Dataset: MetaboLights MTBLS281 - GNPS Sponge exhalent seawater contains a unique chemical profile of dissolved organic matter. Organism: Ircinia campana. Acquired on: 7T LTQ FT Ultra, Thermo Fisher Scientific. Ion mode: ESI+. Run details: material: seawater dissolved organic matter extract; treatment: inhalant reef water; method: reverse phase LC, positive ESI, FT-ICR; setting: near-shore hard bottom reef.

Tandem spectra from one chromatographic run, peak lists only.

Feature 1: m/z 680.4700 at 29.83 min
331.1871 19
375.1606 20
424.1368 26
435.1541 21
437.1694 19
438.3742 19
477.2685 100
491.1182 18
495.2603 19
507.1161 21
535.4670 25
548.3088 33
586.7748 24
594.0455 21
612.1512 29
622.0129 20
634.2299 43
635.2729 26
637.1049 25
661.6621 60
662.4532 41
663.1437 58

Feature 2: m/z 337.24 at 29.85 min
205.1678 7
235.1647 8
250.0820 8
264.0553 9
269.0299 9
277.1670 11
278.0031 11
278.8011 9
279.3051 7
291.1756 14
292.0934 20
293.2950 19
294.1425 14
295.2899 9
296.0708 16
302.2225 9
309.1002 10
310.0390 18
318.2387 10
319.0997 100
320.0980 63
321.2244 6

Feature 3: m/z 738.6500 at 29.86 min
263.1505 30
342.0104 45
354.0780 32
388.7810 46
396.3647 35
417.1548 29
535.0221 34
593.2813 46
600.7312 32
602.5704 24
613.6153 25
652.6476 36
662.5655 33
664.9424 25
667.1138 31
670.9280 56
677.4958 28
694.2911 100
695.1786 34
720.3014 33
721.3524 35
738.6527 54

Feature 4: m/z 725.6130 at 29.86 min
341.2399 33
358.9655 16
377.0876 13
393.1273 13
410.0682 16
431.1138 100
431.9657 77
433.1340 12
513.1511 13
557.5858 12
566.9659 30
579.3055 16
589.5722 13
657.0814 30
668.4091 12
680.1801 12
682.4293 12
682.9879 27
691.1921 20
702.5958 25
708.1953 29
709.1292 23

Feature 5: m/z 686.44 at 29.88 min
311.7864 13
352.2402 16
364.2603 15
365.1241 16
423.2903 12
454.1114 17
487.4788 15
537.1559 12
618.9189 12
625.0948 12
630.2419 16
639.0933 21
639.9167 27
641.9052 34
642.4177 16
643.1082 14
649.2632 11
650.3969 20
659.4047 14
667.5765 16
668.3430 100
669.2617 26

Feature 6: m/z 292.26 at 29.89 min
162.0819 3
218.0445 3
219.1893 100
220.1409 3
232.0805 4
233.1911 4
234.0587 5
246.1073 4
247.2265 5
248.1223 4
249.1306 3
250.1806 7
264.1912 11
265.1497 3
274.1663 30
275.1501 18

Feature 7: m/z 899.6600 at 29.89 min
375.3658 30
419.4182 41
455.3826 23
495.4490 34
518.9759 21
534.3309 45
543.1773 26
568.0695 38
632.4829 36
642.8871 24
710.2876 34
734.2543 47
754.5412 24
772.9841 21
795.8146 24
811.0367 42
814.0723 24
814.8506 41
839.4983 39
852.7485 83
855.0111 26
881.6731 100

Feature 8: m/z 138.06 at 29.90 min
55.9259 19
82.9523 4
84.9989 5
95.9009 70
96.9093 100
109.9967 59
111.0080 34
120.0081 55
121.0155 65
122.0453 5
122.8479 17
129.1336 27

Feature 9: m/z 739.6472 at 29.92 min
387.0895 49
398.0773 29
456.3081 45
529.4496 38
547.1870 42
572.0103 28
607.5702 50
642.4719 35
671.0679 41
671.5971 49
677.3849 37
685.5317 41
686.7837 34
693.5385 38
695.4976 30
696.3552 100
697.7710 34
703.8619 47
707.2895 63
721.6105 64
722.3253 90
722.9675 35

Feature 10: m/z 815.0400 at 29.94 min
267.8476 30
421.4719 31
425.2940 38
427.3079 35
459.7224 31
466.5529 26
515.2980 27
522.3932 41
525.3051 27
641.2711 28
679.0115 100
696.7706 30
727.7170 28
730.0131 55
746.8759 29
757.1038 54
765.5358 74
767.9531 31
769.1549 28
782.3236 56
785.4856 27
796.4243 57

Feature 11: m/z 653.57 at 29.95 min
215.0078 33
265.2331 26
341.1203 40
383.3282 49
411.2508 75
451.6740 34
491.2010 26
529.4629 24
533.3544 29
568.2020 28
582.2778 28
588.4960 36
590.3578 36
591.4244 28
594.9254 25
606.9418 25
608.8677 25
609.6407 65
610.2665 53
615.0193 46
635.3549 76
636.1332 100

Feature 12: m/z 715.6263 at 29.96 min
281.3428 24
375.0704 28
377.2314 30
393.0909 26
412.8730 33
419.4088 26
506.3054 36
525.2629 25
549.1564 26
561.2346 47
565.2357 35
643.6125 40
656.4014 35
657.2642 43
667.3975 32
668.4233 63
669.2358 42
671.2741 48
676.7538 30
697.3145 100
697.8254 51
698.5026 55

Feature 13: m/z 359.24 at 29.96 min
259.2428 11
272.1353 10
274.1825 10
286.0208 11
288.3054 11
289.0923 11
296.0895 11
299.2318 13
300.1212 22
301.1073 12
302.1779 17
313.2611 24
314.2027 26
315.1819 26
316.1195 27
329.2197 12
331.0740 35
332.1773 17
340.2311 33
341.1444 100
342.1806 77
343.2263 14

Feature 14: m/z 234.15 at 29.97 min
107.9443 8
138.0964 7
147.9405 6
160.0011 10
162.1203 11
164.0623 9
174.2080 9
175.0317 18
176.0336 16
178.0905 8
188.0563 19
189.1142 14
190.0187 13
191.0519 13
191.9976 38
193.0915 19
204.1896 21
205.1354 5
206.0527 29
216.1285 100
217.0032 36
219.1752 15

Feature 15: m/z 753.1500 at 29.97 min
288.2698 28
432.7223 56
447.1296 27
470.3960 31
489.3105 44
496.5965 29
566.5794 32
577.3387 66
591.0228 63
595.4182 28
607.2536 30
616.7987 32
626.5231 29
634.4959 35
650.2296 34
681.4825 38
684.5916 44
691.4656 28
703.4430 71
708.4025 34
734.5621 100
735.4485 72

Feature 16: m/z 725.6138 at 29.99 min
355.1943 6
360.7859 6
431.0883 100
445.2134 12
449.0876 16
464.9906 6
473.2000 16
481.3595 6
521.1439 6
540.1473 14
550.2834 6
574.8186 6
597.2615 6
657.4136 9
665.0778 10
679.2446 21
681.1074 17
687.5410 6
698.2205 7
707.2164 28
708.2863 16
709.4013 6

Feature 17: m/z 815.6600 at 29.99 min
376.3155 15
473.2378 27
481.2530 33
482.3428 14
555.1789 15
678.8226 16
729.5685 18
730.6628 22
747.4638 13
757.0465 100
757.7397 15
768.9161 77
771.4207 36
773.4244 52
775.0880 25
775.6863 20
776.6852 22
779.0786 14
782.8597 24
795.9816 54
797.4992 49
798.3828 18

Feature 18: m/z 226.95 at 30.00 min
90.9413 7
158.7987 100
165.9827 5
167.0845 3
168.0515 4
183.1186 3
184.0197 12
185.1364 4
186.0252 7
194.1009 4
198.0808 10
199.0594 8
208.1148 21
209.0102 22
210.0826 5
212.2121 4

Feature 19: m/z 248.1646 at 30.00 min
108.0289 5
122.9498 5
147.0377 6
175.1548 8
176.1711 12
178.0676 6
188.0954 17
189.1611 11
190.0596 12
192.1362 5
202.1120 15
203.1707 15
204.0220 21
205.0954 14
206.0238 23
206.9899 10
212.2202 9
218.1235 5
220.1858 20
230.0614 100
231.0249 33
233.0669 7

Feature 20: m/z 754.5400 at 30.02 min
339.3082 4
388.2308 4
422.2847 5
435.2506 4
483.3781 4
503.2799 4
515.4427 4
532.7795 3
543.0890 4
571.2594 17
608.3242 4
669.4026 5
672.1427 3
682.1604 4
686.2831 11
693.4783 4
695.3685 100
698.6583 5
708.3542 7
710.3119 4
713.3367 3
736.1255 21

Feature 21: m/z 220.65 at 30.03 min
135.9564 10
147.9741 10
150.0217 12
150.9874 13
161.0949 16
162.0813 17
163.0685 15
164.0983 17
174.1098 11
174.9753 18
176.0387 18
177.0663 23
178.0279 34
179.0616 30
180.0942 10
190.0389 12
191.0109 9
192.0319 28
193.1688 17
202.0309 66
203.0805 100
204.0164 66

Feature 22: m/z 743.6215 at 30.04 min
331.2191 10
379.2629 9
455.2213 9
475.0868 10
477.0831 8
489.0500 15
498.0895 12
501.1057 14
523.2454 9
574.3682 13
575.2292 14
582.1701 13
606.9387 14
615.2095 14
651.2372 9
675.1362 29
683.6610 15
697.0684 23
697.6387 9
699.6941 21
725.3612 100
731.5696 15

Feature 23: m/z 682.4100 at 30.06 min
378.0901 15
379.0974 14
445.3164 21
464.4624 20
495.2929 18
536.2567 40
545.3674 23
566.7630 15
576.1998 33
587.7175 28
608.3469 32
620.8417 19
624.0873 26
636.0149 44
638.3956 21
639.1425 36
640.2105 18
645.8594 49
655.1868 42
663.2369 22
664.4088 100
665.1009 30

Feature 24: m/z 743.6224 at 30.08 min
314.2967 11
355.7421 10
392.1013 21
395.7368 17
528.6128 13
557.1838 10
560.7170 10
617.2732 13
628.1383 15
631.5618 9
663.5699 12
670.5421 15
675.6712 9
676.2087 12
695.5751 17
698.0644 14
700.0440 10
703.5442 18
717.4678 19
726.1080 32
726.6208 100
727.3210 17

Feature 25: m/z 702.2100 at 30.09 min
266.9647 36
281.2609 44
320.2796 29
341.1475 26
355.0193 27
429.0001 100
434.1740 38
444.7712 45
461.2899 28
556.1863 35
560.3454 26
598.9190 33
628.7205 24
633.8951 35
639.4489 60
655.6578 37
657.6938 40
666.1736 31
666.6907 36
683.5700 52
684.1832 51
685.4544 42

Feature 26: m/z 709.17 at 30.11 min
344.3033 7
401.0213 6
409.0356 6
444.1056 7
461.2458 6
534.5328 7
559.4377 7
572.8585 6
596.2534 10
607.4305 8
637.5491 8
641.1411 14
646.1791 5
647.4356 7
654.1235 7
663.1678 100
663.9681 9
664.5154 16
665.5731 11
690.4338 10
690.9647 14
691.5090 14

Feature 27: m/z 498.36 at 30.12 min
275.1562 4
280.9756 6
311.3351 5
333.3167 3
362.9771 6
364.3869 3
411.2333 4
430.2599 5
437.0500 4
438.3206 100
439.1204 9
441.2444 5
449.1729 3
452.2639 7
453.3735 5
454.2758 7
454.8065 3
466.3062 4
471.1669 9
479.7099 7
480.2268 49
481.2471 22

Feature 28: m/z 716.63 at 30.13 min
291.1536 24
309.2658 45
332.7883 25
352.8002 41
361.3024 44
365.0748 25
392.1359 26
406.3519 29
453.9599 35
513.3618 30
541.1476 60
575.1693 100
575.7009 83
578.3678 38
608.7069 37
657.0525 24
658.1035 56
670.1374 26
672.3491 39
673.0472 25
679.7781 57
698.3077 96

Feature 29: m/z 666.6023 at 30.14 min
266.0901 16
290.3511 16
341.1676 14
355.3181 22
360.0732 13
380.2519 15
435.3353 13
440.2595 24
508.2629 19
521.1789 30
548.8989 14
553.2133 21
576.9305 14
597.3565 20
605.4182 18
606.4637 13
607.2883 32
619.5014 14
631.4034 26
635.5131 19
648.4482 100
649.1935 80

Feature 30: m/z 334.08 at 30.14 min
159.1834 6
191.9997 6
248.1764 9
270.3240 6
272.1714 17
272.9340 8
274.1048 8
275.0106 9
276.1766 11
287.0802 8
288.1346 28
289.0457 13
290.1523 20
291.1090 12
292.2123 8
298.0884 11
302.2938 14
305.1310 17
306.1206 16
315.1808 45
316.1355 100
317.1432 13

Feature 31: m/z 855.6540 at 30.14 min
393.2167 20
407.9128 23
434.1852 30
455.3159 21
467.3543 24
500.3053 21
587.6063 38
599.3501 16
606.6631 20
644.6172 18
713.4132 30
719.8464 100
730.0652 25
740.3439 16
783.8496 43
788.1056 57
793.3416 17
798.4816 16
810.0740 49
818.3817 20
823.1132 17
838.2150 47

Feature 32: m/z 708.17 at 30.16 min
304.1108 17
321.8185 12
371.3373 11
375.2736 17
392.4840 18
411.4265 12
432.0730 12
452.1281 16
489.3167 14
552.5036 12
578.1321 20
605.4460 15
607.6802 19
640.1546 14
648.4442 18
662.4769 42
663.2543 100
671.8510 18
679.4688 12
689.3790 39
690.3545 89
691.0563 12

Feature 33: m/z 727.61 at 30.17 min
399.1074 50
417.0777 29
422.1076 37
431.0456 71
432.0477 50
432.9156 100
461.4982 46
517.2983 30
521.1509 26
535.3262 27
566.0385 26
601.0480 26
642.8561 31
659.3251 30
669.1391 26
680.9363 29
683.2097 51
684.1245 33
691.0356 40
699.5740 24
709.2911 96
710.0451 24

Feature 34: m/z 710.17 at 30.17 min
252.2276 10
334.0684 11
344.1006 11
350.3688 9
457.4881 9
471.8935 10
507.5467 11
513.6859 11
549.2978 9
566.3233 9
604.4890 9
607.1734 11
649.4357 11
650.5861 18
663.3062 15
664.2404 100
665.3279 81
666.2148 39
668.5936 10
691.3504 27
692.2993 59
702.0322 10

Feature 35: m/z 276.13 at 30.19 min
162.1467 9
203.1269 9
204.1368 13
206.1634 10
216.1534 17
217.1469 14
218.0534 16
219.0159 8
220.2266 10
230.0574 34
231.1656 16
232.0645 28
233.0082 12
234.1044 18
244.1816 9
246.1326 17
247.3051 8
248.1125 27
257.1223 9
258.0899 100
259.1387 24
261.2190 12

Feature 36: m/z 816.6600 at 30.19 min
315.2271 5
377.0993 6
384.1236 9
397.6954 8
455.4643 8
456.0500 6
516.8916 5
533.9790 7
629.3394 16
684.1762 11
702.2408 9
726.2473 13
747.6276 7
758.4084 100
770.0562 22
774.3621 23
776.2588 8
780.5773 7
784.4258 8
786.1787 5
798.4792 15
800.3333 6

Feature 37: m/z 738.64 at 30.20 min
297.1439 31
355.0837 37
382.8522 52
432.3822 62
442.6728 38
474.1552 30
529.4513 29
552.5181 33
566.4806 72
578.3376 32
674.1520 35
675.2691 46
691.9016 100
693.3782 79
695.1002 89
695.6010 62
699.0273 31
702.2140 33
703.1099 67
710.4774 38
720.3932 49
721.2755 48

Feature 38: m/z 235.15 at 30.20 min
147.9432 5
161.0344 5
163.0118 60
164.1623 5
165.0184 6
175.0018 13
176.0462 28
177.0078 13
178.9976 8
189.0975 11
190.0543 9
191.1114 12
192.1384 12
192.9174 36
193.9651 8
199.1668 7
205.1396 20
206.0222 6
207.0350 27
217.1375 100
218.0847 24
226.1598 6

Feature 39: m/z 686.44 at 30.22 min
255.1612 27
278.1073 19
321.7332 25
334.1553 15
403.4548 18
477.1709 18
511.4080 19
516.8370 16
523.6553 16
527.4710 31
533.2980 16
559.5966 22
590.0938 15
618.0743 21
625.3806 15
639.7124 72
640.4740 36
642.3617 15
650.4769 21
656.1325 23
659.2109 28
668.4672 100

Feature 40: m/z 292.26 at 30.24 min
204.0732 4
219.1389 100
230.1496 4
232.0904 6
232.9706 3
234.9869 3
246.1859 7
247.0880 7
248.1527 7
249.1437 5
250.1098 5
256.1071 4
264.0520 9
265.1172 5
274.0687 39
275.2339 17

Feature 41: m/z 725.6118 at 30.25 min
360.2711 22
402.2619 19
418.3134 22
431.1876 100
432.1397 82
450.0288 23
461.3127 20
473.3824 21
572.0939 22
574.2874 24
580.2894 22
589.8705 39
626.4258 17
641.0636 19
658.4365 37
665.5221 20
666.1509 21
682.1551 27
688.7527 17
694.0709 18
708.3995 70
709.2103 20

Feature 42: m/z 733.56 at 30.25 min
339.3232 45
354.2200 44
380.1076 26
383.2237 35
399.2450 29
403.0010 44
423.8174 29
455.2631 31
558.7135 26
587.2340 23
596.5661 82
617.0695 32
619.1372 44
656.2495 26
665.3033 100
666.4009 31
671.2132 24
686.8480 32
689.4412 31
697.3743 37
698.4352 58
715.2972 55

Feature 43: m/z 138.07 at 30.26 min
55.9590 17
67.9139 6
94.0560 5
95.0084 4
95.9736 54
96.8689 100
109.0109 5
109.9745 44
111.0470 31
112.0342 4
113.9871 7
119.8513 34
120.9441 38
123.0898 4

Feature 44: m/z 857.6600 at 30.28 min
351.2168 15
374.1958 35
393.1543 19
451.2504 40
461.1707 18
464.0933 24
486.0850 23
493.3212 17
501.2989 37
509.4078 23
527.8672 32
536.6534 17
556.0146 23
629.2333 24
638.0117 15
676.3438 20
681.7258 30
725.5582 35
773.5328 17
811.2115 19
815.3488 100
839.4758 35

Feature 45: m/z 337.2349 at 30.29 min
219.0090 7
256.0588 10
264.2099 7
268.9570 10
277.1125 16
278.1287 12
279.1596 15
291.0592 22
292.1385 17
293.0573 22
294.1969 14
295.2748 12
296.0794 12
301.0849 13
305.1790 11
306.1791 7
309.0656 18
310.0714 11
319.0849 100
320.0756 40
321.0972 8
323.2461 7

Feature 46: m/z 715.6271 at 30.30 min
271.2729 48
425.3917 96
480.3479 60
481.1828 40
484.3848 53
543.4709 42
561.6400 57
583.2164 58
595.3693 43
630.3863 77
638.1570 39
647.0583 55
647.5975 75
651.8661 61
654.3675 69
655.5027 57
656.1821 51
657.5398 89
668.9989 99
678.7479 54
680.2805 61
697.7729 100

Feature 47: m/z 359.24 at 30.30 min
246.2470 10
258.0352 10
260.0875 11
277.0895 10
286.2044 12
287.2495 11
299.1499 13
300.0677 21
301.2424 21
313.2444 27
314.0850 19
315.1488 39
316.0294 30
316.9598 16
318.0383 18
327.0289 12
331.1858 17
332.1967 14
340.1384 10
341.0672 100
342.1546 68
344.1046 14

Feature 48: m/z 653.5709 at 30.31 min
275.1765 30
369.1743 41
382.8586 30
383.3979 48
394.0955 32
471.5034 19
474.0097 23
517.4706 33
539.4858 32
576.9167 19
585.0392 60
585.6475 20
591.0859 23
595.4329 47
606.8181 34
607.7184 18
609.3182 29
621.1416 20
625.7129 50
635.4125 100
636.0415 35
636.6442 36

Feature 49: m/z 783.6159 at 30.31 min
288.8388 26
412.9814 11
452.3230 13
462.0529 10
464.0629 12
501.1393 13
550.4905 24
598.3699 13
608.4067 13
610.4346 15
666.5652 46
667.9832 20
668.4911 23
691.7997 11
695.2748 14
716.3100 10
722.5550 10
726.4426 21
737.7126 11
749.2396 10
765.6948 26
766.5356 100

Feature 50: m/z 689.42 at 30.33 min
297.3301 14
305.0490 15
340.2818 17
357.1755 15
373.1001 17
376.2151 18
401.1928 15
412.9905 16
433.1715 33
448.0493 22
515.5717 14
526.4800 14
608.3822 26
618.3197 16
631.1603 43
633.3085 16
644.3053 35
652.9266 17
668.8376 20
670.6791 32
671.1947 100
672.5259 17

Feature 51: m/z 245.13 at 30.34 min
158.0490 16
163.1483 20
185.1404 13
185.9433 24
187.2172 24
187.9866 18
199.0609 16
199.9632 33
200.9422 43
202.1205 17
203.0399 46
204.1938 33
214.0606 20
215.0883 35
216.0981 15
217.1506 98
218.1307 14
226.0420 12
227.1164 100
228.0544 56
229.1615 13
229.9489 17

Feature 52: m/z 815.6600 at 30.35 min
375.0907 7
403.3100 8
444.9751 9
465.1392 7
479.3738 13
493.1623 7
514.2455 7
523.1702 15
550.0680 11
561.4593 8
655.4599 13
683.0338 10
697.2244 9
725.5392 10
747.9838 7
756.5383 10
757.3654 100
773.2200 21
774.6697 8
779.2109 10
797.5064 16
799.3181 9

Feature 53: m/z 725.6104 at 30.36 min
216.9565 8
287.9435 8
310.2212 8
364.3304 8
425.2299 10
431.0092 100
435.3810 9
445.5027 8
449.4711 21
463.1492 9
471.9321 9
473.3665 15
549.4342 8
599.3898 8
657.1656 12
665.6481 10
667.6665 8
678.9880 10
681.2301 10
682.7142 15
707.1875 14
707.9604 10

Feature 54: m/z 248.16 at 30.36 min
121.9094 7
124.1196 7
124.8913 8
160.9232 9
162.1893 13
187.9293 7
189.2186 12
189.9808 8
192.0638 10
202.0708 24
203.2149 19
204.0970 12
205.1268 27
206.1185 25
207.0095 9
212.0806 7
213.1921 8
218.1200 7
220.0972 27
230.1438 100
231.1430 46
233.2442 9

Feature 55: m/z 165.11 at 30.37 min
82.9640 28
94.9492 7
108.8908 4
119.0004 3
122.0447 10
122.9641 23
124.0477 100
125.0134 3
135.1068 3
136.9863 16
138.0896 14
147.1806 9
147.9923 99
149.0397 3
155.8956 5

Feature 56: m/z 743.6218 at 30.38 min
302.0239 14
317.2398 17
379.1089 11
489.2385 13
497.5186 13
511.4882 21
549.8037 10
565.2739 18
574.0259 17
577.3290 21
583.5197 13
597.5633 17
616.1696 12
641.4323 10
686.4205 14
698.3822 16
699.8019 41
700.4338 12
707.8752 16
715.3727 11
725.5306 100
727.5291 10

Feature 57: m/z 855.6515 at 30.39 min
351.3024 23
357.2115 54
397.1551 25
413.1983 24
474.4745 23
487.0719 28
508.4883 24
527.2537 27
537.3008 25
554.3051 28
559.1386 34
603.2160 31
706.8987 24
718.7054 100
737.0585 35
770.3232 29
780.4858 23
808.8415 72
811.1304 25
837.5495 40
838.0608 57
845.1729 23

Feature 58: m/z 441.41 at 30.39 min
226.9510 12
239.1341 15
275.1257 15
315.3834 15
328.1082 16
365.1912 11
367.3118 12
370.1510 19
373.0582 31
382.3543 11
383.2584 21
395.0079 44
396.2782 17
397.3180 39
398.1387 41
399.2000 21
406.3021 13
413.1553 21
414.1638 43
423.0971 100
424.2174 36
425.0916 12

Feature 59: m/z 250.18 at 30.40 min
136.1019 7
147.9195 7
150.0492 5
162.1563 5
164.0897 5
165.0398 5
166.0008 8
176.0934 6
178.0632 7
190.0358 19
191.0798 19
192.1564 13
204.1257 9
204.9904 8
206.1031 22
207.1822 14
208.1800 17
209.1819 5
222.1935 17
232.0644 100
233.1829 29
235.1952 12

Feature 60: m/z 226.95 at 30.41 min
90.8791 8
151.9763 3
158.8590 100
166.0790 7
167.0997 5
181.1014 3
183.1428 4
184.0494 7
185.0480 5
186.0905 4
198.1652 6
199.1107 11
208.1766 17
209.0932 18
210.1910 7

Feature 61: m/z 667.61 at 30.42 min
362.2327 21
367.1110 30
392.2458 22
463.1406 24
483.3162 33
527.2247 26
546.3893 26
549.1909 30
558.2999 22
576.9692 24
582.4972 39
584.9982 33
587.3983 32
589.9203 25
600.4795 22
604.3167 43
605.1706 44
620.0596 23
623.3126 78
639.2330 22
649.3159 100
650.3928 59

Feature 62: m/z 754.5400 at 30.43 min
338.9835 8
402.1285 4
417.1291 5
420.9854 5
431.1339 5
457.2215 7
478.5362 6
481.1198 6
495.1810 5
508.2751 5
520.7445 6
571.3957 14
618.1175 5
638.4178 6
686.4200 17
694.9994 13
695.5165 100
708.1328 6
711.3698 14
735.8977 4
736.4333 5
737.2658 14

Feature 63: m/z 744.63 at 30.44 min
302.8684 19
403.1999 15
405.1880 13
406.1496 16
421.3918 16
423.2286 15
469.7542 14
503.2589 25
540.7515 16
588.9634 18
607.8911 18
617.7190 19
628.4268 23
638.6362 14
659.4741 13
676.0775 39
697.6902 15
700.3472 24
701.2487 16
726.4154 100
727.4708 27
728.1242 17
